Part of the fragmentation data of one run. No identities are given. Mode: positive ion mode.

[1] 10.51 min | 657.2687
125.130 5
133.084 6
177.114 6
253.156 5
263.174 9
304.142 5
495.275 7
520.748 8
653.383 10
657.272 100

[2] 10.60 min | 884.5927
133.084 11
163.110 16
233.190 31
234.190 8
275.200 10
277.217 17
327.092 8
853.472 10
867.577 10
884.589 100

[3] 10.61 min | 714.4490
133.087 4
199.089 3
233.186 3
463.253 4
479.255 5
509.292 3
710.493 6
711.496 6
712.495 3
714.448 100

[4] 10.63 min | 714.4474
199.068 2
218.077 2
277.219 2
287.144 3
303.136 4
391.191 5
507.299 2
641.355 3
710.489 4
714.446 100

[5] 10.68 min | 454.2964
89.053 39
133.085 52
144.073 33
177.114 33
210.107 28
387.225 64
389.220 50
419.226 32
451.301 100
452.298 53

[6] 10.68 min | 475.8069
87.039 23
89.056 29
113.130 25
133.083 44
177.115 25
210.113 33
411.239 25
467.298 100
473.328 23
475.806 23

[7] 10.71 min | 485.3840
89.055 23
121.063 17
133.082 30
165.088 27
233.189 23
277.215 45
359.206 46
471.331 100
472.335 9
485.385 94

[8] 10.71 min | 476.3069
166.098 83
177.113 68
221.140 82
239.147 62
277.217 63
359.210 58
411.239 87
463.396 100
465.329 76
467.290 88

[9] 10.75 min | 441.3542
89.055 10
121.062 22
133.089 22
165.091 11
209.114 11
233.191 13
277.212 10
315.179 90
427.311 100
428.320 11

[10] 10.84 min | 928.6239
195.134 10
219.130 10
233.193 21
278.217 11
377.814 10
508.422 11
580.744 11
757.480 14
926.602 10
928.624 100

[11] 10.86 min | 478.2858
89.057 20
133.077 15
177.120 16
277.214 20
405.270 14
411.247 14
459.295 13
467.299 21
476.310 24
478.285 100

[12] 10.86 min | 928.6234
89.056 10
93.063 10
121.060 9
233.193 18
277.223 17
507.413 13
737.588 8
912.590 16
925.028 9
928.634 100

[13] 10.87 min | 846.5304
169.082 5
271.138 7
435.232 5
523.266 9
611.321 6
713.469 5
801.492 5
842.575 21
843.570 8
846.527 100

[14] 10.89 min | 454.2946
89.057 54
119.082 41
157.057 37
188.103 70
243.152 62
345.708 37
389.715 38
434.831 38
451.293 100
454.293 76

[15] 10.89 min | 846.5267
87.042 7
171.113 6
336.923 6
347.168 9
463.247 7
611.318 9
713.451 7
715.458 8
842.569 16
846.525 100

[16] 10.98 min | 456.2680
113.128 8
133.083 21
153.003 9
171.064 8
177.107 8
233.184 17
389.214 9
390.225 9
453.793 12
456.268 100

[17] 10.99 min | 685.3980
213.076 11
225.046 11
537.294 10
553.370 15
555.824 12
625.400 12
664.456 11
683.411 41
683.501 13
685.394 100

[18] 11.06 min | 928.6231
89.057 17
133.078 22
147.079 15
239.233 14
243.135 16
341.236 15
757.465 30
801.537 14
924.026 16
928.614 100

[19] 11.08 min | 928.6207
121.064 12
133.084 12
177.117 14
199.092 9
233.192 9
277.215 11
278.217 10
507.295 11
911.609 12
928.627 100

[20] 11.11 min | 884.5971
89.054 14
117.086 7
133.081 9
147.077 11
193.152 7
233.191 16
277.217 14
301.161 10
868.586 8
884.591 100

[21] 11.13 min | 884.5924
89.058 14
121.059 8
133.084 11
177.108 6
221.132 6
233.193 8
277.220 14
303.236 6
867.561 14
884.593 100

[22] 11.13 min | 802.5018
199.085 4
243.120 3
313.278 4
347.190 2
365.229 3
463.249 2
729.401 4
798.542 11
799.539 4
802.499 100

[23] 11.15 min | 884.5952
89.055 9
121.063 4
133.081 12
147.078 7
193.125 4
233.190 15
277.213 10
278.216 4
867.580 7
884.597 100

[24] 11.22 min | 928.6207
89.054 37
133.081 26
184.896 19
233.193 18
423.075 16
679.001 15
740.135 17
758.496 16
912.593 20
928.623 100

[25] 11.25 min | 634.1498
225.044 9
226.040 8
227.041 11
299.070 8
301.061 9
356.070 9
357.069 10
373.099 20
374.103 8
634.151 100

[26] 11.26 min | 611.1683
223.067 47
225.044 48
285.012 38
299.062 46
355.067 75
356.070 50
359.029 29
371.101 100
372.105 25
445.117 27

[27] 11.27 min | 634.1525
225.061 13
226.043 8
227.063 8
287.008 10
299.063 16
301.060 17
357.072 11
373.094 11
374.104 15
634.154 100

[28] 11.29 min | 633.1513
223.063 10
225.041 9
225.066 11
299.075 9
301.068 11
356.072 7
361.019 9
371.102 8
373.102 16
633.151 100

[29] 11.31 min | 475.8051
89.056 100
133.086 95
177.108 39
277.213 23
409.747 23
411.235 52
459.282 31
464.815 26
465.320 23
467.295 41

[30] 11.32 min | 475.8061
133.083 100
177.110 29
365.270 25
400.240 28
411.755 25
459.279 54
467.290 72
467.782 25
473.328 24
473.787 23

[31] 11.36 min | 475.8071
165.087 39
166.083 40
233.185 53
254.142 71
278.222 100
408.751 52
411.233 63
459.276 79
467.294 43
467.797 58

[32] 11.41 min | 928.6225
89.058 33
112.999 15
121.062 18
133.084 30
177.117 15
219.108 16
277.213 14
595.330 13
757.459 25
928.620 100

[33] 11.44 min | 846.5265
184.893 4
277.068 5
277.212 5
331.179 5
419.221 4
420.235 5
602.380 4
842.572 17
843.572 7
846.528 100

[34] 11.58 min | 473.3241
89.058 92
121.061 40
133.084 49
233.193 100
359.219 29
361.195 60
408.751 41
411.227 33
417.261 38
473.321 73

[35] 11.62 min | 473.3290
89.057 59
121.060 44
133.085 34
165.090 28
210.118 24
221.146 24
233.190 100
359.204 35
459.283 25
471.335 30

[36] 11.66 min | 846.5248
278.218 5
331.179 5
391.194 6
567.309 5
773.432 8
842.570 10
842.599 12
843.597 10
844.589 5
846.525 100

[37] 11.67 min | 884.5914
89.055 14
147.079 10
163.079 7
177.113 9
234.194 9
277.189 7
277.223 7
714.453 8
867.579 14
884.596 100

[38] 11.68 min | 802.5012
121.061 3
243.119 5
303.146 3
331.170 3
463.269 4
551.300 3
669.426 4
798.549 9
799.537 5
802.500 100

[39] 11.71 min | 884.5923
133.082 8
147.080 7
165.090 7
177.126 7
233.188 14
259.205 5
277.217 11
713.434 7
714.466 13
884.594 100

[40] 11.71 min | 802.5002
215.088 7
287.148 5
391.197 3
479.248 3
669.414 3
736.547 4
781.518 4
798.558 13
799.554 5
802.501 100

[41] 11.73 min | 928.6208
119.082 12
133.085 15
277.211 15
278.218 14
283.281 11
365.175 12
757.480 25
758.458 14
911.611 12
928.625 100

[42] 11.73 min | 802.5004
133.084 5
419.229 3
479.248 4
551.312 3
567.300 4
729.402 4
798.556 8
799.487 3
799.553 3
802.498 100

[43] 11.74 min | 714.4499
171.058 2
199.091 5
215.088 2
259.115 2
262.254 3
287.147 3
479.243 3
534.492 2
711.492 5
714.449 100

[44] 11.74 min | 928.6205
87.039 13
121.064 13
147.078 12
149.092 11
177.114 19
221.135 9
233.198 20
670.420 12
757.477 22
928.623 100

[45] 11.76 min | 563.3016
405.210 3
419.223 4
434.249 4
435.258 5
447.221 13
461.236 3
555.337 3
560.393 3
561.390 4
563.304 100

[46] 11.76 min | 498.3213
121.061 14
133.083 24
188.102 14
209.116 8
234.189 15
431.269 16
487.242 9
489.310 9
495.322 100
496.326 16

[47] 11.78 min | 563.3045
89.052 4
434.252 6
447.216 8
447.259 4
448.233 6
535.282 6
552.861 4
555.347 6
560.381 12
563.304 100

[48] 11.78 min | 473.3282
89.055 100
133.083 46
177.110 27
233.188 30
359.204 57
360.208 18
408.747 19
411.227 40
465.314 18
467.289 22

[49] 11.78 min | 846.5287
87.039 4
171.062 4
233.188 4
276.115 4
287.135 4
331.171 5
773.428 4
842.588 14
843.595 4
846.526 100

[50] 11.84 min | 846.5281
89.055 5
209.150 4
259.113 6
713.425 4
807.986 5
825.546 5
842.572 15
843.517 5
843.560 8
846.527 100

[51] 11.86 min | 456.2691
89.053 7
133.082 7
144.075 5
210.110 6
260.172 9
265.186 6
317.148 6
363.165 6
453.311 8
456.270 100

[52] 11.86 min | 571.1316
87.039 19
89.056 51
121.062 46
133.084 34
233.190 80
277.216 56
447.262 20
505.108 23
559.380 30
571.133 100

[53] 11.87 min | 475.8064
89.053 62
121.062 43
133.082 100
165.089 54
177.107 53
277.220 46
411.727 41
459.276 41
467.293 53
467.796 70

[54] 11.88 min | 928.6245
89.056 16
133.081 13
233.190 18
277.217 22
625.384 15
757.479 21
911.584 13
926.639 10
926.720 8
928.618 100

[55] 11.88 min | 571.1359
89.057 61
133.082 58
147.078 18
165.088 31
209.115 18
233.189 100
277.217 54
559.388 89
569.315 20
571.132 68

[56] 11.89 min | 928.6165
135.079 9
149.128 13
165.096 11
221.141 8
233.182 19
277.226 11
342.930 7
757.476 19
911.585 8
928.617 100

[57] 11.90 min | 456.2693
89.056 17
254.142 11
315.711 10
336.181 10
343.911 11
366.190 9
389.217 29
445.281 11
453.792 13
456.270 100

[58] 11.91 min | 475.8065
89.056 100
133.083 61
177.115 67
277.212 84
409.255 47
411.725 68
459.277 73
464.812 50
467.297 48
473.338 44

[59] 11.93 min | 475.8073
89.055 87
133.083 95
177.114 62
210.116 100
277.218 72
408.774 56
459.277 85
460.286 61
467.301 84
473.345 52

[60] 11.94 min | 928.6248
87.040 13
133.081 9
233.185 20
277.216 9
670.418 10
757.476 38
758.481 10
911.589 13
926.652 13
928.617 100

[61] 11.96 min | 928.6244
87.037 11
89.056 14
133.085 15
174.090 8
277.217 22
757.469 21
758.478 16
801.499 10
911.607 8
928.625 100

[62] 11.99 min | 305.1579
247.097 6
248.865 6
262.834 6
279.860 7
283.268 3
303.112 5
303.148 13
305.158 100

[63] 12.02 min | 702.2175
223.065 54
225.043 66
285.011 53
299.063 72
355.072 57
356.071 35
359.030 42
371.104 100
372.103 44
445.126 45

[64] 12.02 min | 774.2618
225.042 29
285.010 46
299.067 37
300.062 28
355.072 76
359.030 41
360.035 21
371.102 100
372.105 23
445.116 32

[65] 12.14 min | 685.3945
121.063 5
199.177 4
288.064 5
336.252 5
537.340 6
542.279 6
626.388 5
683.349 5
683.395 16
685.398 100

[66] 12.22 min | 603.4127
133.084 73
165.090 50
177.112 56
188.097 32
230.156 35
233.188 57
277.214 52
465.251 30
600.336 61
603.421 100

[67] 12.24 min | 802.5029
127.029 3
185.084 4
277.222 4
287.151 3
463.254 4
551.307 4
669.430 4
798.550 16
799.542 6
802.502 100

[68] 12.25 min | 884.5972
89.055 13
131.068 8
233.194 17
234.197 8
277.217 18
713.453 20
714.456 8
867.558 8
868.568 8
884.595 100

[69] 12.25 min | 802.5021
157.120 3
215.090 3
227.135 3
233.187 3
463.256 3
479.252 6
669.426 5
798.561 10
799.565 6
802.501 100

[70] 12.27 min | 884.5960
87.039 5
89.057 7
121.063 6
165.090 5
233.192 10
277.222 9
713.457 12
715.440 5
867.569 7
884.598 100

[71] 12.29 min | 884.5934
87.039 7
89.054 10
133.084 14
177.114 8
233.189 13
277.215 16
713.443 21
714.440 8
868.583 6
884.591 100

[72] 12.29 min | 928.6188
133.074 11
147.077 10
233.190 11
277.215 32
278.209 7
757.477 45
758.481 29
911.603 16
924.002 9
928.618 100

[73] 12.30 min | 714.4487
171.061 3
215.089 2
233.186 2
271.150 2
463.256 2
641.353 3
710.497 4
711.444 2
711.500 4
714.450 100

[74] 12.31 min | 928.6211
87.039 11
203.115 11
233.188 19
234.188 12
277.213 19
757.467 25
758.481 14
759.484 15
911.612 16
928.622 100

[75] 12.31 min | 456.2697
133.087 14
210.117 9
245.131 9
254.145 9
375.200 9
385.409 9
389.217 18
389.719 11
445.293 9
456.269 100

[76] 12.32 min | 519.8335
89.056 100
133.081 55
165.088 36
210.114 31
233.191 57
453.289 58
508.832 35
511.818 54
517.345 47
519.837 57

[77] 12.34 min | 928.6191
121.058 17
133.082 22
150.063 12
165.082 9
233.193 28
277.196 9
277.220 9
757.472 73
758.487 13
928.625 100

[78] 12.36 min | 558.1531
89.054 30
133.083 30
233.191 27
277.212 31
288.010 35
301.060 24
358.065 22
372.103 20
555.316 21
558.155 100

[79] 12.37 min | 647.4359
89.053 74
177.110 25
249.175 21
277.214 34
321.250 28
335.220 45
508.408 23
509.416 23
581.362 32
647.441 100

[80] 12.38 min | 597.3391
223.064 13
225.043 25
226.040 13
283.035 24
297.081 40
299.063 53
300.062 23
355.070 40
595.343 52
597.336 100

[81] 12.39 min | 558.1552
89.056 69
133.081 49
177.123 33
225.065 27
228.040 26
233.188 39
277.215 38
304.233 28
556.309 37
558.154 100

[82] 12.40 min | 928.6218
89.055 8
133.081 8
233.195 9
277.220 16
757.477 30
758.481 9
759.482 9
911.586 19
912.592 6
928.619 100

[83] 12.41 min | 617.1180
89.055 19
121.061 9
133.084 25
177.112 11
233.191 31
277.217 25
491.286 12
603.412 100
604.414 26
617.123 22

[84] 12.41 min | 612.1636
223.062 54
225.044 78
285.011 17
297.086 42
299.063 100
300.065 27
355.072 45
356.072 28
371.103 22
609.368 26

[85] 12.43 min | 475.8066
89.055 79
133.083 100
134.086 35
166.089 36
221.143 45
411.230 40
459.289 53
467.295 42
467.791 56
473.328 44

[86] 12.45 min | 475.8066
89.054 46
121.061 28
133.084 100
165.091 35
177.112 37
199.129 29
408.756 27
411.229 50
411.727 25
459.287 87

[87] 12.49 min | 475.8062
89.055 100
133.082 52
147.081 29
177.111 95
188.099 45
411.232 45
411.732 30
459.279 31
467.289 45
475.801 49

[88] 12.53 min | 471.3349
89.057 24
133.084 43
146.096 28
147.079 21
277.220 100
315.192 21
359.210 61
408.754 29
464.811 21
471.336 69

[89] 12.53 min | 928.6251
89.057 9
121.063 8
133.083 15
177.113 17
233.193 26
277.220 14
757.477 43
758.479 20
911.581 11
928.627 100

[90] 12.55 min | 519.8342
89.055 27
90.057 24
113.127 34
133.083 100
177.115 39
503.315 56
508.843 31
517.362 39
517.873 31
519.837 53

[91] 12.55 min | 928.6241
87.038 11
89.054 25
121.060 10
133.082 14
233.191 18
234.197 10
277.225 23
757.470 48
758.476 25
928.623 100

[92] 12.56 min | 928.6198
89.060 8
121.060 11
133.082 27
233.188 34
277.220 22
757.472 72
758.435 9
758.472 23
759.483 13
928.623 100

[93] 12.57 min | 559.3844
89.057 62
133.081 74
177.118 52
221.137 48
233.191 46
234.187 48
253.139 49
277.218 87
552.867 62
559.391 100

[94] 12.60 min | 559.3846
121.060 50
131.070 49
133.081 100
277.078 24
277.208 39
283.180 23
321.243 46
359.208 31
447.273 42
515.358 32

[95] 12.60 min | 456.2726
89.055 12
161.091 11
166.091 15
330.162 9
389.222 15
390.209 10
410.822 10
445.292 9
445.779 13
456.268 100

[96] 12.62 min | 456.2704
113.129 10
133.084 10
166.089 14
177.108 6
188.104 8
232.126 11
233.189 12
254.129 6
445.267 10
456.265 100

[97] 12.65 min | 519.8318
89.056 100
124.076 48
133.090 66
165.084 47
191.906 50
277.208 54
298.183 57
455.267 80
509.350 84
517.357 78

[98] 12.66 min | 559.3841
89.055 57
121.061 39
133.083 37
177.110 35
191.103 20
233.189 51
277.220 43
321.241 24
556.311 37
559.388 100

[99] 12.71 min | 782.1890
225.045 26
299.063 29
300.063 24
301.059 27
355.071 31
356.068 25
357.067 23
371.104 25
373.099 37
782.191 100

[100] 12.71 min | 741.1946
167.055 34
239.099 55
299.061 100
300.062 48
301.064 29
355.071 41
359.032 61
430.089 29
503.106 62
505.111 28

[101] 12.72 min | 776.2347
223.064 44
225.045 37
285.010 34
299.063 100
355.071 75
371.103 98
372.104 35
373.103 28
445.123 30
773.452 32

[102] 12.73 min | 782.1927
285.012 38
300.065 42
301.060 45
357.069 73
372.102 39
373.102 51
447.119 38
713.445 39
780.514 69
782.193 100

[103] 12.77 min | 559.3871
89.054 26
133.082 41
163.110 18
221.134 20
233.191 38
277.222 29
309.194 21
447.259 27
448.281 19
559.393 100

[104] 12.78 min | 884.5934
89.056 6
133.084 13
165.090 4
177.111 4
233.192 6
277.217 6
713.445 40
714.455 18
867.564 8
884.596 100

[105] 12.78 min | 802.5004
287.146 4
375.202 4
463.247 5
479.243 4
523.276 5
669.424 3
729.402 4
798.547 11
799.540 4
802.499 100

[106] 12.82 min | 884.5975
89.055 9
133.083 14
149.097 5
165.088 5
233.183 11
277.218 9
713.444 31
714.449 15
867.569 12
884.597 100

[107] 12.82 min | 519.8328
89.055 93
133.083 100
233.190 64
243.159 30
455.258 33
455.760 43
503.302 49
508.848 48
511.323 65
516.790 40

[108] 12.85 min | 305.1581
130.989 4
180.990 2
253.930 2
285.820 2
303.134 12
305.156 100

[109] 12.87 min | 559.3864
87.040 21
89.055 73
121.063 22
133.082 36
177.111 21
277.210 38
447.259 22
515.357 23
552.867 51
559.392 100

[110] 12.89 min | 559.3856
121.065 31
133.083 100
147.072 29
165.090 56
233.186 79
277.220 60
278.228 32
403.240 33
447.273 36
493.310 46

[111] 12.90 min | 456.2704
89.054 15
133.084 22
179.089 15
190.897 13
276.163 13
277.238 13
451.226 17
454.212 14
454.278 14
456.270 100

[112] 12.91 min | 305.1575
207.019 2
238.912 3
303.143 3
303.183 3
305.157 100

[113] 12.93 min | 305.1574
80.944 3
137.126 2
142.946 4
184.892 2
209.172 2
212.244 2
303.140 10
305.159 100

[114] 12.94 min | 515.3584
89.052 36
133.086 49
166.088 35
177.108 33
221.140 36
233.187 46
277.216 87
403.236 63
508.837 35
515.363 100

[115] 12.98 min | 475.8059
89.056 44
133.083 40
144.073 40
165.090 43
177.104 37
282.689 40
411.234 38
411.734 38
459.281 100
475.809 46

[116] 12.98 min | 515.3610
121.063 35
133.084 34
147.075 26
177.117 28
207.127 32
233.194 34
403.229 38
403.251 28
508.845 64
515.363 100

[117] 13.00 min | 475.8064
89.054 39
121.062 36
133.084 53
277.215 50
407.208 43
411.224 79
411.735 61
459.283 100
467.296 61
467.797 67

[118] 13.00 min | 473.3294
89.056 100
121.063 58
133.086 58
165.090 29
177.113 37
209.120 33
233.189 68
277.213 31
359.204 45
471.331 56

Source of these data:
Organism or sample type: Citrus sinensis
Acquired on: maXis 4G
This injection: material: leaf; extract: ethanol (100%)
Title: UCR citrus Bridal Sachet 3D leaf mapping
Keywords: citrus, orange, HLB, greening, leaf
